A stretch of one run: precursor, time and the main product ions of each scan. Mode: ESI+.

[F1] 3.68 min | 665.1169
strong (>30%): 355.0455
medium (5-30%): 167.0552 333.0596 356.0455 359.0163 373.0639 385.0563
weak (<5%): 311.0865 383.0151 645.1150

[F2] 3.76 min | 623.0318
strong (>30%): 477.9888 540.0065 558.0176 623.0316
medium (5-30%): 331.9531 393.9708 413.9778 415.9729 455.9864 475.9930

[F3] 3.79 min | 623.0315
strong (>30%): 477.9892 540.0056 623.0306
medium (5-30%): 331.9532 393.9699 413.9780 415.9726 455.9878 475.9929 558.0159

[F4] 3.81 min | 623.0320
strong (>30%): 477.9889 540.0059 558.0168 623.0321
medium (5-30%): 393.9700 413.9765 415.9738 455.9876 475.9940 541.0084

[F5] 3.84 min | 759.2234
strong (>30%): 225.0422 239.0943 299.0628 300.0620 359.0294
medium (5-30%): 167.0585 281.0516 355.0703 360.0291 415.0383

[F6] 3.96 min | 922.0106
strong (>30%): 922.0087
medium (5-30%): 140.0690 243.0548 268.9710 434.9412 508.2984 568.9102 585.9878 622.0447 705.8831

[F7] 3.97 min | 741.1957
strong (>30%): 167.0547 299.0631
medium (5-30%): 225.0433 239.0949 300.0589 301.0590 341.0236 345.9802 359.0285 360.0280

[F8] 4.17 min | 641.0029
strong (>30%): 187.1451 242.0950 279.0404 455.0215 471.8880 542.1099 602.0218 603.0150 636.0580 641.0069

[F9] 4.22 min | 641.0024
strong (>30%): 602.0209
medium (5-30%): 192.0564 239.0992 310.9059 356.9965 367.0139 385.1006 542.0969 603.0186 622.0273

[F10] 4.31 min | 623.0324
strong (>30%): 477.9899 540.0059 558.0175 623.0320
medium (5-30%): 331.9534 393.9715 413.9789 415.9724 455.9869 475.9928

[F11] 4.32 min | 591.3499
strong (>30%): 278.1906
medium (5-30%): 233.1322 279.1938
weak (<5%): 117.0703 191.0855 234.1355

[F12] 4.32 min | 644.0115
strong (>30%): 278.1884
medium (5-30%): 105.0750 233.1313 279.1962 401.9639 467.2477 602.0162 622.0334 644.0164
weak (<5%): 209.1181

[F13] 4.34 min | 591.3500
strong (>30%): 278.1902
medium (5-30%): 233.1318 234.1342 279.1939
weak (<5%): 117.0697 191.0851

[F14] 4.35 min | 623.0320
strong (>30%): 477.9897 540.0070 558.0161 623.0323
medium (5-30%): 393.9702 413.9772 415.9736 455.9867 475.9929 541.0076

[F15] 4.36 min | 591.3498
strong (>30%): 278.1896
medium (5-30%): 191.0867 233.1303 234.1395 279.1952
weak (<5%): 106.0786 171.8918 205.1004 298.9539 361.9265

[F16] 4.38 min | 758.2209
strong (>30%): 167.0546 225.0454 299.0626 300.0638 359.0293
medium (5-30%): 239.0945 281.0543 360.0270 415.0356 503.1037

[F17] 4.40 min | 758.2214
strong (>30%): 167.0542 299.0618 359.0329
medium (5-30%): 225.0403 239.0972 281.0519 355.0648 360.0300 415.0420 429.0859

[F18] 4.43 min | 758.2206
strong (>30%): 167.0553 239.0955 299.0620 344.9760 355.0771 359.0270
medium (5-30%): 225.0484 281.0549 415.0336 429.0894

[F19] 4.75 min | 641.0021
strong (>30%): 470.8191 478.1631 582.0128 602.0281 603.0425
medium (5-30%): 157.0122 254.9257 314.9806 461.0933 618.9953

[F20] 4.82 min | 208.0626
strong (>30%): 184.1134
medium (5-30%): 145.9882 149.0953 153.0642 163.1280 186.9627 189.1272 201.0761 206.0964 208.0649

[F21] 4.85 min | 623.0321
strong (>30%): 477.9887 540.0060 558.0167 623.0315
medium (5-30%): 331.9537 393.9701 413.9755 415.9738 455.9863 475.9923

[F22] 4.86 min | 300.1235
strong (>30%): 268.0970 286.1049
medium (5-30%): 184.1114 212.1075 269.1010 287.1126
weak (<5%): 148.8966 240.1033 270.1011 284.0901

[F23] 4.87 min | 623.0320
strong (>30%): 477.9894 540.0056 558.0162 623.0315
medium (5-30%): 331.9532 393.9698 413.9765 415.9725 455.9871 475.9925

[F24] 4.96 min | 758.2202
strong (>30%): 239.0977 299.0595 359.0331
medium (5-30%): 167.0573 281.0482 300.0611 301.0635 355.0690 415.0301 429.0847

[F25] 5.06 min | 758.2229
strong (>30%): 184.0748 239.0961 299.0605 359.0284 415.0352
medium (5-30%): 225.0428 300.0613 301.0575 360.0287 429.0898

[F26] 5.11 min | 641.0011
strong (>30%): 227.1467 299.0636 300.9680 359.0228 375.2617 426.9793 527.1296 602.0238 603.0436 622.0220

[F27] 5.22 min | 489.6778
strong (>30%): 333.1121 342.1176
medium (5-30%): 268.0963 314.0864 319.0963 328.1018 334.1118 343.1198 388.1059 489.6783

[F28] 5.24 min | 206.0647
strong (>30%): 121.1057 146.0654 147.0921 150.0653 164.0899 165.1137 179.1152 194.9998 202.9365

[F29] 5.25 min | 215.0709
strong (>30%): 131.0829 133.9259 134.0150 147.0887 154.0853 157.1039 173.0128 190.0452 196.9778 212.1096

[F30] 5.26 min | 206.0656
strong (>30%): 105.0724 107.0865 108.0537 121.0180 140.0549 160.0979 167.0268 172.9787 177.0052 188.0770

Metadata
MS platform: maXis
Material: standard mix: sulfamethazine, sulfamethizole, sulfachloropyridazine, sulfadimethoxine, amitriptyline, coumarin
Method: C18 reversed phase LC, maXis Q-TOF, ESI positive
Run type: standard
Extract: methanol (100%)
Title: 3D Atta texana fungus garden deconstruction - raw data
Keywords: Atta texana, Fungus-growing Atta texana
